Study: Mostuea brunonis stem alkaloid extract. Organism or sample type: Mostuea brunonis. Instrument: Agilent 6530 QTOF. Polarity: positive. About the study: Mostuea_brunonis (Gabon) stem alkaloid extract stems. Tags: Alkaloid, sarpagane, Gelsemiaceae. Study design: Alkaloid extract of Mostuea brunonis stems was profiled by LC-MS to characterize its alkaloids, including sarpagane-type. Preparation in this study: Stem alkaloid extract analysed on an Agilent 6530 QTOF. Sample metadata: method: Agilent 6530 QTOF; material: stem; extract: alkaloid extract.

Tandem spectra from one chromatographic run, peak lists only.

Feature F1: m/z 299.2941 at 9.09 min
m/e | Intensity
103.0702 | 203
103.0911 | 163
106.0682 | 999
106.1352 | 67
123.9173 | 51
123.9622 | 51
133.0480 | 238
133.0712 | 165
137.0581 | 468
144.0418 | 266
149.8153 | 51
157.0313 | 459
157.0932 | 125
164.9281 | 219
183.0663 | 163
198.0894 | 550
233.0968 | 575
242.8719 | 661
242.9507 | 72
250.8378 | 347
264.8270 | 61

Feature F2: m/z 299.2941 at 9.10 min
m/e | Intensity
106.0432 | 56
127.8609 | 89
127.8874 | 111
139.0521 | 169
154.0626 | 444
154.1064 | 56
163.0578 | 447
186.9350 | 78
199.0045 | 178
204.1091 | 67
217.0775 | 999
227.1044 | 247
253.9509 | 89

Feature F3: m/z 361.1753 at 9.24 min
m/e | Intensity
100.0727 | 427
110.0917 | 292
120.0374 | 174
122.0605 | 258
122.0918 | 216
127.0551 | 470
144.0444 | 821
146.0637 | 641
148.0376 | 999
149.0417 | 284
152.0997 | 176
154.0591 | 573
155.0377 | 174
160.0646 | 182
162.0123 | 373
162.0479 | 408
172.0680 | 359
186.0668 | 171
193.0479 | 310
199.0816 | 197
200.0662 | 297
201.0596 | 648

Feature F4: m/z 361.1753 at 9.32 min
m/e | Intensity
104.0437 | 413
108.0785 | 343
110.0578 | 183
110.0908 | 183
139.0698 | 199
144.0418 | 789
148.0453 | 504
148.0721 | 403
152.1042 | 577
162.0549 | 379
174.0503 | 507
176.0772 | 228
183.0643 | 243
199.0735 | 360
201.0633 | 265
224.0685 | 204
240.0941 | 245
247.1094 | 202
255.1140 | 267
271.1482 | 187
287.1639 | 284
301.1198 | 999

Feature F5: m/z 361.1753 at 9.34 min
m/e | Intensity
116.0521 | 363
117.0680 | 221
117.0957 | 130
122.0579 | 452
123.0801 | 999
125.9874 | 322
129.0626 | 135
130.0658 | 768
135.0318 | 576
144.0427 | 749
146.0593 | 135
146.0864 | 125
159.0603 | 148
159.8564 | 190
179.0731 | 794
183.0674 | 503
186.0452 | 443
195.0508 | 371
213.0601 | 120
284.3483 | 120
318.3033 | 244
335.1547 | 155

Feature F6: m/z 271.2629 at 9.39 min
m/e | Intensity
104.9898 | 38
112.1130 | 59
117.0701 | 178
117.1189 | 44
119.0508 | 563
124.8977 | 62
125.9485 | 204
141.9382 | 44
143.9450 | 30
147.0431 | 999
147.0921 | 145
148.1208 | 29
156.0895 | 52
181.0686 | 146
188.0673 | 117
200.1435 | 244
204.1027 | 45
210.9435 | 109
211.9432 | 215
212.0087 | 27
227.9841 | 90
228.0959 | 21

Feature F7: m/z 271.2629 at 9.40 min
m/e | Intensity
119.0716 | 80
128.9256 | 79
137.9368 | 79
142.9148 | 666
147.0493 | 999
168.0626 | 772
168.0995 | 192
170.9487 | 156
187.9991 | 83
235.7547 | 197

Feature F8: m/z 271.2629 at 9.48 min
m/e | Intensity
103.0518 | 187
109.1028 | 111
109.1269 | 69
111.9380 | 180
111.9650 | 42
112.1104 | 951
117.0844 | 156
119.0506 | 999
139.0503 | 154
139.0828 | 46
141.9500 | 83
144.8417 | 118
144.8731 | 97
147.0421 | 952
147.0876 | 90
147.1485 | 47
153.0159 | 64
184.9409 | 111
205.1055 | 65
211.9487 | 164
211.9818 | 61
237.0412 | 72

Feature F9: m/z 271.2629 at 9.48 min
m/e | Intensity
119.0495 | 999
119.1522 | 28
147.0540 | 150
147.9663 | 42
175.9060 | 168
189.2269 | 27
190.9596 | 64
196.7820 | 61
197.1232 | 26
212.9459 | 302
212.9906 | 87
214.0415 | 75
226.9143 | 27
243.8067 | 69
243.9459 | 34
253.9190 | 29

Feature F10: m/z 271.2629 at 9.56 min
m/e | Intensity
105.0697 | 164
119.0478 | 999
119.1412 | 82
119.9532 | 96
129.1408 | 186
147.0459 | 755
147.1198 | 63
157.9498 | 535
186.0971 | 329
186.1729 | 52
204.1019 | 320
205.0997 | 315
206.0924 | 407
211.9374 | 156
218.2249 | 46
228.1888 | 49
241.0174 | 163
241.0684 | 149
254.9066 | 44

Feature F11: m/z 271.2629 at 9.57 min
m/e | Intensity
105.1076 | 459
112.0296 | 828
112.0721 | 318
142.8930 | 999
177.8836 | 734
190.2163 | 320
256.1353 | 802

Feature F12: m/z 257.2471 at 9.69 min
m/e | Intensity
100.9500 | 213
100.9680 | 139
115.0561 | 131
123.9174 | 46
129.0624 | 999
155.9857 | 139
170.8556 | 48

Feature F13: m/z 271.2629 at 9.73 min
m/e | Intensity
111.0861 | 90
117.0926 | 89
118.1611 | 43
118.9307 | 36
119.0465 | 221
119.0934 | 163
121.0251 | 39
121.0550 | 43
129.0712 | 171
131.0824 | 49
140.0524 | 57
144.0791 | 104
144.1094 | 36
147.0433 | 999
147.1217 | 59
152.0572 | 177
211.9384 | 182
212.9293 | 113
212.9640 | 44
217.9909 | 224
218.0538 | 39
244.2399 | 55

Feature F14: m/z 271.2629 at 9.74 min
m/e | Intensity
103.0546 | 237
103.0928 | 45
110.9641 | 166
110.9878 | 91
119.0511 | 999
119.1528 | 76
120.0455 | 283
123.9234 | 55
147.0435 | 90
183.8102 | 874
183.8581 | 201
183.8982 | 42
188.0328 | 71
203.9456 | 73
213.0949 | 44
218.2159 | 63
245.8530 | 62

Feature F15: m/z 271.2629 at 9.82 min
m/e | Intensity
119.0516 | 407
145.1199 | 21
147.0394 | 999
147.1247 | 39
147.1955 | 22
159.0923 | 69
212.9303 | 70
212.9727 | 27
226.9947 | 35
228.0335 | 268
228.1035 | 22
228.2188 | 20
244.9999 | 100

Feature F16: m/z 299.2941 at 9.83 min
m/e | Intensity
116.0556 | 685
121.0579 | 213
121.8457 | 88
122.0698 | 70
132.0725 | 90
134.0979 | 282
138.9800 | 70
141.0049 | 84
148.8206 | 424
153.0540 | 393
163.1534 | 114
165.0677 | 999
183.0860 | 182
195.0644 | 882
210.0617 | 308
267.9723 | 135

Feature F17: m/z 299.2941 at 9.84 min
m/e | Intensity
103.0717 | 999
124.0483 | 48
129.0345 | 234
141.9568 | 69
142.9388 | 241
146.9906 | 140
148.1408 | 61
153.0292 | 101
155.0679 | 211
156.0739 | 415
156.1157 | 98
171.8873 | 77
195.1191 | 177
224.1042 | 85
228.9394 | 65
232.7679 | 38
280.1449 | 95

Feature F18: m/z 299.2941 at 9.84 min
m/e | Intensity
100.0014 | 149
139.0472 | 257
140.0578 | 358
140.1492 | 61
164.0690 | 83
168.0556 | 999
168.1453 | 41
181.1432 | 200
239.1019 | 203

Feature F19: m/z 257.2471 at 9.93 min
m/e | Intensity
105.0705 | 999
105.1374 | 170
110.0424 | 86
120.0797 | 200
173.0935 | 169
176.1063 | 126
211.0663 | 57
239.8266 | 48
245.0197 | 314
252.9028 | 58

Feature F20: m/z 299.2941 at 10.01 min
m/e | Intensity
121.0276 | 470
121.0669 | 303
129.0739 | 324
132.0826 | 999
132.9008 | 680
186.0642 | 262
216.9552 | 288
224.0632 | 390
232.9092 | 128
246.2511 | 510
275.8348 | 154

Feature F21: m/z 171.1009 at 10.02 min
m/e | Intensity
105.0676 | 999
107.0800 | 305
117.9544 | 59
128.9062 | 212
129.9918 | 438
130.9975 | 188
131.0287 | 59
135.0756 | 275
151.0450 | 254

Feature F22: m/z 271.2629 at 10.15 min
m/e | Intensity
103.0717 | 123
109.0978 | 999
109.1352 | 159
115.8365 | 77
115.9348 | 253
141.0755 | 398
145.0033 | 57
147.0438 | 233
147.0921 | 121
153.0645 | 110
167.1599 | 57
168.9979 | 66
181.0654 | 317
185.9799 | 381
186.0549 | 58
212.9390 | 343
240.1065 | 352
240.1427 | 99
251.2965 | 57

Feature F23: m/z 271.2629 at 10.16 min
m/e | Intensity
102.0484 | 398
102.0729 | 186
113.9341 | 202
115.0580 | 999
139.0257 | 133
141.9480 | 72
142.0782 | 216
151.0542 | 215
153.0695 | 276
155.9812 | 156
156.0169 | 113
169.0571 | 112
192.1538 | 148
193.8648 | 199
196.0727 | 239
232.0743 | 56

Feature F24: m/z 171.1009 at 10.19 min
m/e | Intensity
105.0737 | 762
107.0782 | 116
115.0523 | 999
126.8948 | 529
130.9934 | 155
132.0578 | 541
147.9171 | 48

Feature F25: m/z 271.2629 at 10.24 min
m/e | Intensity
107.0385 | 479
107.1225 | 56
117.0918 | 258
151.0472 | 645
151.1367 | 64
158.0257 | 735
158.0676 | 209
158.1153 | 64
190.9528 | 115
193.0341 | 64
196.0886 | 66
198.0636 | 272
239.0148 | 56
257.9548 | 999
258.0174 | 192
258.1713 | 80
265.9836 | 79

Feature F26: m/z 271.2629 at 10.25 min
m/e | Intensity
128.0594 | 216
128.1213 | 49
132.9011 | 237
151.0459 | 622
151.1084 | 57
152.0597 | 999
168.9356 | 117
203.1795 | 41
244.1868 | 79

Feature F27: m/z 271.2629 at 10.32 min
m/e | Intensity
103.0729 | 999
115.9357 | 240
116.1168 | 39
125.1047 | 85
126.8987 | 43
161.8834 | 38
164.9268 | 151
164.9867 | 40
171.0186 | 104
179.7795 | 33
181.0563 | 351
184.0579 | 66
185.9353 | 122
186.9110 | 145
204.7867 | 53
205.9178 | 224
213.8620 | 43
229.0152 | 87
230.9081 | 42
266.2591 | 233

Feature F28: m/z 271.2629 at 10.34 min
m/e | Intensity
105.0296 | 80
109.8740 | 50
115.0503 | 999
115.1237 | 110
127.0571 | 365
150.0392 | 103
150.0686 | 100
156.9398 | 99
170.8081 | 80
171.0718 | 80
173.1053 | 50
192.2095 | 110
194.0117 | 121
202.0703 | 311
240.9619 | 60
244.2684 | 170
255.3123 | 93
268.1150 | 70

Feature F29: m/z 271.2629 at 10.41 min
m/e | Intensity
109.0989 | 340
115.9354 | 999
115.9886 | 108
137.0593 | 145
153.0593 | 490
153.0810 | 366
156.8833 | 107
169.0628 | 386
169.1377 | 66
181.0580 | 136
198.0638 | 423
200.8747 | 411
201.9969 | 397
202.0603 | 80
209.8670 | 152
210.9392 | 939
212.9622 | 76
213.0080 | 162
214.7606 | 386
240.1963 | 65
266.0029 | 66
267.3021 | 87

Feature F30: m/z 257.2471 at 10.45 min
m/e | Intensity
105.0546 | 29
115.0256 | 30
116.0591 | 999
116.1161 | 35
124.9974 | 34
126.0443 | 427
126.1088 | 53
126.1533 | 52
129.1319 | 60
134.9515 | 37
235.1089 | 61
242.0677 | 73

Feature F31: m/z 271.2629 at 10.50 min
m/e | Intensity
115.0509 | 999
115.1114 | 42
129.9919 | 431
151.0443 | 58
157.9629 | 35
181.0681 | 491
181.1575 | 92
181.1846 | 45
188.9015 | 367

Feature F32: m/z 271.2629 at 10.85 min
m/e | Intensity
131.0692 | 160
168.0772 | 170
168.1601 | 47
171.1569 | 105
173.0199 | 135
184.9097 | 389
184.9531 | 154
194.7731 | 143
211.8808 | 999
211.9282 | 171
243.0843 | 660
243.1176 | 293

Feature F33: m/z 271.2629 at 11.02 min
m/e | Intensity
114.8841 | 37
115.9360 | 306
115.9695 | 117
116.0098 | 37
116.0635 | 178
116.9302 | 999
117.0299 | 44
119.0458 | 37
119.9781 | 87
141.9404 | 668
141.9991 | 44
143.9352 | 51
146.0592 | 707
146.1754 | 47
151.0005 | 99
159.0587 | 51
232.1035 | 88

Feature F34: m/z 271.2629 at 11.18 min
m/e | Intensity
101.0511 | 121
109.9710 | 51
116.9399 | 241
128.0616 | 999
128.1191 | 106
128.1669 | 90
145.0629 | 102
153.0671 | 256
153.1004 | 136
153.1267 | 71
184.1402 | 60

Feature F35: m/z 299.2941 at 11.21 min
m/e | Intensity
134.0253 | 65
136.9641 | 535
139.0676 | 153
149.0694 | 120
162.0565 | 999
191.0645 | 405
205.9930 | 264
206.0303 | 142
215.0014 | 282
215.0352 | 98
215.7623 | 109
262.9263 | 65
283.1202 | 453
283.2270 | 103
297.7282 | 54

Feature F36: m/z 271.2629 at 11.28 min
m/e | Intensity
104.8588 | 177
104.8889 | 66
114.9393 | 329
114.9639 | 142
130.9581 | 171
141.8767 | 115
141.9085 | 69
142.9403 | 472
143.8719 | 57
147.9606 | 80
151.0612 | 70
168.9352 | 690
169.9428 | 999
171.1000 | 367
180.1897 | 56
185.0564 | 492
185.0995 | 59
212.9431 | 145
214.0975 | 199
228.0914 | 400

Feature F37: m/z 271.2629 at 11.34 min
m/e | Intensity
103.0730 | 716
104.0792 | 251
109.0976 | 219
111.1154 | 294
112.1127 | 323
119.0457 | 737
119.0937 | 144
139.0529 | 592
147.0415 | 999
147.8541 | 150
153.0662 | 631
163.0519 | 141
173.1285 | 173
179.0782 | 219
198.9995 | 589
212.9355 | 264
212.9616 | 147
227.0633 | 116
230.9109 | 339
257.0923 | 340
257.1398 | 136
259.1221 | 182

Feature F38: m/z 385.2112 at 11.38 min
m/e | Intensity
113.9600 | 570
117.0534 | 425
122.0944 | 417
128.0530 | 368
129.0725 | 496
130.0595 | 455
133.0768 | 364
144.0889 | 342
146.0567 | 478
146.0915 | 423
148.0325 | 348
156.0727 | 304
165.0724 | 752
166.0723 | 469
167.0717 | 865
168.0770 | 385
169.0847 | 420
178.0829 | 313
180.1004 | 999
205.0885 | 571
217.0853 | 916
218.0886 | 424

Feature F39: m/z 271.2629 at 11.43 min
m/e | Intensity
103.0737 | 155
112.1083 | 67
119.0496 | 376
120.0533 | 29
122.0620 | 32
129.0323 | 37
141.0639 | 43
144.8616 | 62
147.0423 | 999
147.1541 | 22
151.0466 | 59
152.0590 | 81
170.0679 | 30
204.1066 | 92
211.1079 | 25
235.0874 | 37

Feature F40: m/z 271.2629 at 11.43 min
m/e | Intensity
112.1177 | 266
118.0912 | 999
118.1420 | 133
119.0468 | 837
119.0904 | 188
142.0605 | 133
142.0895 | 71
142.9357 | 243
147.0382 | 568
147.1536 | 115
152.2013 | 108
169.9064 | 64
177.0476 | 54
179.1371 | 125
200.0521 | 260
202.9071 | 733
226.2645 | 62
234.0269 | 53
243.1497 | 72
243.9648 | 162
252.8042 | 80
264.9212 | 110

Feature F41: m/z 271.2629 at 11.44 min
m/e | Intensity
109.1145 | 37
115.0544 | 246
119.0442 | 999
139.0616 | 59
140.0542 | 59
147.0439 | 262
147.0777 | 97
147.1563 | 42
152.0524 | 300
263.8724 | 37
267.2733 | 76

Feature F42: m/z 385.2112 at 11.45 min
m/e | Intensity
115.0504 | 433
118.0642 | 519
128.0528 | 796
129.0709 | 489
130.0598 | 729
134.0567 | 270
141.0701 | 474
148.0385 | 273
150.0878 | 258
151.0557 | 753
166.0815 | 332
167.0750 | 934
168.0752 | 493
178.0795 | 999
180.0768 | 393
182.0761 | 436
194.1062 | 453
205.0691 | 512
206.0951 | 380
217.0811 | 797
218.1050 | 404
230.0866 | 564

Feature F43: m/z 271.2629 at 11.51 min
m/e | Intensity
103.0723 | 50
112.1108 | 441
114.1438 | 31
119.0488 | 999
119.1471 | 31
134.0354 | 131
142.9380 | 97
147.0418 | 943
155.8411 | 24
173.0077 | 115
187.0886 | 45
204.0970 | 132
204.1413 | 32
204.2237 | 22
206.9833 | 24
213.0824 | 96
213.8907 | 35
217.2320 | 20
239.0853 | 88

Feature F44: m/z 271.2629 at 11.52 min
m/e | Intensity
112.1088 | 307
114.0430 | 104
114.0621 | 68
116.1336 | 52
119.0474 | 999
119.0845 | 97
122.0677 | 286
122.1289 | 72
130.9886 | 456
131.0302 | 71
138.9082 | 809
138.9506 | 87
138.9993 | 44
147.0395 | 801
151.0462 | 64
157.0248 | 61
173.1521 | 231
177.0581 | 360
177.1167 | 86
229.0381 | 130
229.0858 | 48
268.7542 | 145

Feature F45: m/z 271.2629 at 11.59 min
m/e | Intensity
103.0742 | 164
112.1104 | 148
117.0804 | 32
119.0485 | 476
120.0512 | 149
147.0425 | 999
147.1130 | 22
147.1536 | 28
148.0410 | 27
155.1154 | 82
159.9349 | 40
198.9360 | 36
204.0991 | 96
212.9434 | 39

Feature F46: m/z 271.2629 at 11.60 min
m/e | Intensity
105.0482 | 23
107.0325 | 60
119.0474 | 999
119.1081 | 75
119.1419 | 28
119.8330 | 43
120.0487 | 110
120.1044 | 26
128.0550 | 222
129.0647 | 143
139.9125 | 126
139.9534 | 39
141.9458 | 121
147.0442 | 739
147.1284 | 44
149.0190 | 23
151.0506 | 349
152.0595 | 223
159.0671 | 91
159.1169 | 29
170.0645 | 62
210.9630 | 49

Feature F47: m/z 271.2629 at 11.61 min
m/e | Intensity
119.0435 | 999
122.9542 | 218
153.0766 | 376
172.0702 | 64
176.0511 | 185
177.8745 | 641
216.9068 | 92
257.1748 | 83

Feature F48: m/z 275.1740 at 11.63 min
m/e | Intensity
104.9814 | 113
105.0214 | 36
107.0689 | 93
112.1131 | 254
119.0470 | 334
119.0755 | 54
128.0596 | 74
130.0661 | 42
134.0548 | 103
147.0436 | 999
147.1182 | 50
147.1538 | 38
148.0532 | 97
151.0550 | 58
157.0728 | 77
177.0629 | 38
205.0812 | 108
205.1133 | 50
215.9473 | 43
218.0836 | 140
218.9764 | 46
250.1004 | 42

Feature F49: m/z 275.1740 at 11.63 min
m/e | Intensity
119.0490 | 999
119.1181 | 70
131.0491 | 114
142.9358 | 244
142.9686 | 57
143.0081 | 32
147.0437 | 398
147.1118 | 44
169.0764 | 79
176.0555 | 176
176.0927 | 55
178.0629 | 20
180.0801 | 122
180.1060 | 47
188.0604 | 148
191.0917 | 114
200.1463 | 68
214.0662 | 98
217.9595 | 203

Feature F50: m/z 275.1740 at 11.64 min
m/e | Intensity
111.0200 | 306
116.9295 | 363
119.0474 | 367
126.0483 | 384
126.0991 | 85
127.0582 | 219
127.0862 | 61
130.0606 | 178
130.0833 | 91
150.0409 | 452
150.1068 | 50
191.7845 | 174
204.0858 | 999
256.2238 | 71

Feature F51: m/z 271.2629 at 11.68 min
m/e | Intensity
101.0594 | 83
101.0872 | 22
112.1057 | 97
119.0487 | 569
120.0456 | 61
120.0714 | 32
123.1185 | 27
128.0566 | 80
132.9012 | 54
146.1573 | 24
147.0417 | 999
147.1136 | 65
147.1523 | 22
148.0466 | 112
168.0779 | 40
197.0527 | 22
197.1096 | 42
209.9391 | 22
218.1007 | 34
224.0395 | 22
255.9585 | 68

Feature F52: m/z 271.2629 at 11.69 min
m/e | Intensity
112.1148 | 314
115.0499 | 802
119.0459 | 999
119.1019 | 73
119.1462 | 73
133.0212 | 140
147.0421 | 663
147.0932 | 90
147.1868 | 45
152.0581 | 423
158.0932 | 66
158.9931 | 277
159.0155 | 139
165.0685 | 273
165.1348 | 60
178.1837 | 38
198.0550 | 76
215.0716 | 120

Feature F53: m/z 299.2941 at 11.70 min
m/e | Intensity
106.0573 | 530
107.9378 | 63
115.0581 | 567
117.0536 | 694
117.1416 | 62
120.0755 | 81
120.1386 | 50
121.0227 | 49
121.0528 | 101
134.0341 | 999
134.1136 | 83
137.0640 | 248
137.1180 | 54
140.0534 | 296
140.0911 | 55
167.9465 | 230
183.0601 | 221
184.0185 | 124
228.0721 | 152
228.0980 | 93
242.0882 | 291
250.8160 | 367

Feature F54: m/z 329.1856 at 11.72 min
m/e | Intensity
102.0422 | 335
103.0585 | 568
104.0507 | 238
116.0496 | 519
116.0846 | 147
118.0628 | 474
128.0461 | 392
130.0624 | 396
130.0996 | 115
131.0403 | 198
132.0499 | 464
132.0775 | 334
133.0477 | 188
140.0518 | 409
146.0561 | 999
147.0607 | 468
148.0381 | 639
150.0535 | 115
155.0542 | 234
173.0366 | 141
178.0614 | 390
251.0678 | 215

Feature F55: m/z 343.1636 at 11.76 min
m/e | Intensity
108.0771 | 999
121.0799 | 133
122.0940 | 177
124.0714 | 118
146.0568 | 270
162.0209 | 121
196.0791 | 218
198.0777 | 107
211.0629 | 225
222.0861 | 136
238.0785 | 162
239.0876 | 175
240.0990 | 339
241.0932 | 383
242.1472 | 134
246.0952 | 242
249.0858 | 163
264.1008 | 310
265.1049 | 200
281.1263 | 620
282.1231 | 192
312.1421 | 205

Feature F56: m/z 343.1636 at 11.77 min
m/e | Intensity
106.0603 | 233
107.0739 | 320
108.0792 | 999
109.0801 | 294
117.0565 | 222
118.0609 | 320
146.0568 | 566
148.0376 | 431
166.0632 | 327
167.0651 | 281
183.0598 | 375
184.0656 | 254
185.0689 | 337
194.0568 | 438
196.0778 | 422
198.0845 | 236
211.0627 | 291
222.0941 | 329
224.0698 | 454
226.0761 | 421
234.0789 | 240
246.0865 | 327

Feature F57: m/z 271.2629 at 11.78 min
m/e | Intensity
103.0719 | 201
112.1094 | 665
117.0845 | 258
119.0491 | 992
119.1203 | 101
119.1394 | 101
128.0475 | 164
130.0665 | 46
130.9766 | 48
145.0846 | 101
147.0439 | 999
147.1053 | 68
147.1526 | 88
148.0422 | 220
152.0581 | 94
204.0798 | 238
210.9495 | 682
213.9528 | 64
228.9158 | 195
228.9761 | 51
242.0724 | 145
242.1044 | 91

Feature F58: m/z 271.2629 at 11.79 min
m/e | Intensity
115.9324 | 88
118.8676 | 118
131.0661 | 999
131.1253 | 95
131.9291 | 109
141.1388 | 146
141.9447 | 321
142.9438 | 90
147.0412 | 155
147.0683 | 155
152.0616 | 193
152.0997 | 95
166.9415 | 94
166.9630 | 187
170.0703 | 51
191.8245 | 62
205.0483 | 96
212.9443 | 62
236.1817 | 52
247.9054 | 54

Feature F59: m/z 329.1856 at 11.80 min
m/e | Intensity
116.0425 | 177
120.0817 | 206
122.0990 | 288
131.0587 | 145
139.0691 | 410
146.0592 | 222
148.0384 | 310
148.0735 | 385
154.1198 | 237
158.0534 | 233
160.0668 | 138
168.1346 | 151
174.0490 | 313
176.0682 | 999
177.0701 | 228
188.0735 | 214
190.0511 | 163
203.0724 | 285
215.0818 | 160
256.9362 | 199
299.1677 | 888
300.1714 | 142

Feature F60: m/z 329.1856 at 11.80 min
m/e | Intensity
103.0517 | 999
111.0776 | 315
116.0538 | 176
117.0567 | 514
118.0608 | 200
119.0648 | 143
120.0813 | 216
122.0908 | 299
131.0690 | 186
133.0511 | 306
146.0571 | 256
147.0522 | 251
148.0354 | 534
148.0684 | 610
157.0705 | 206
158.0689 | 416
160.0375 | 152
175.0831 | 198
186.0513 | 168
215.0830 | 181
272.0777 | 120
299.1632 | 341

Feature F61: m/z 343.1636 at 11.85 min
m/e | Intensity
106.0626 | 288
107.0727 | 166
108.0781 | 999
121.0828 | 192
131.0486 | 161
139.0472 | 225
147.0555 | 247
163.0515 | 162
166.0652 | 218
167.0641 | 279
170.0558 | 170
172.0803 | 183
194.0616 | 222
197.0737 | 267
198.0866 | 160
211.0613 | 366
220.0719 | 154
225.0686 | 252
240.0953 | 277
241.0916 | 343
250.0798 | 268
251.0810 | 227

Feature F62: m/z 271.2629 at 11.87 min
m/e | Intensity
103.0740 | 370
103.1311 | 55
107.0829 | 54
117.0878 | 255
119.0487 | 302
123.8423 | 39
141.0683 | 183
141.1206 | 48
147.0427 | 999
147.1052 | 60
184.7757 | 116
190.8221 | 84
191.9784 | 43
204.1103 | 228
204.2025 | 38
229.9400 | 258
229.9825 | 45
242.0784 | 175

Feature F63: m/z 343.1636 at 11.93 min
m/e | Intensity
108.0793 | 976
110.0952 | 229
120.0774 | 255
136.0687 | 340
136.1097 | 217
152.1079 | 208
160.0747 | 291
184.0748 | 212
196.0736 | 309
211.0620 | 372
213.0755 | 226
222.0874 | 397
224.0651 | 301
226.0787 | 204
236.0643 | 376
240.0979 | 570
241.1006 | 443
264.0978 | 306
265.1037 | 204
281.1273 | 999
282.1353 | 412
312.1465 | 271
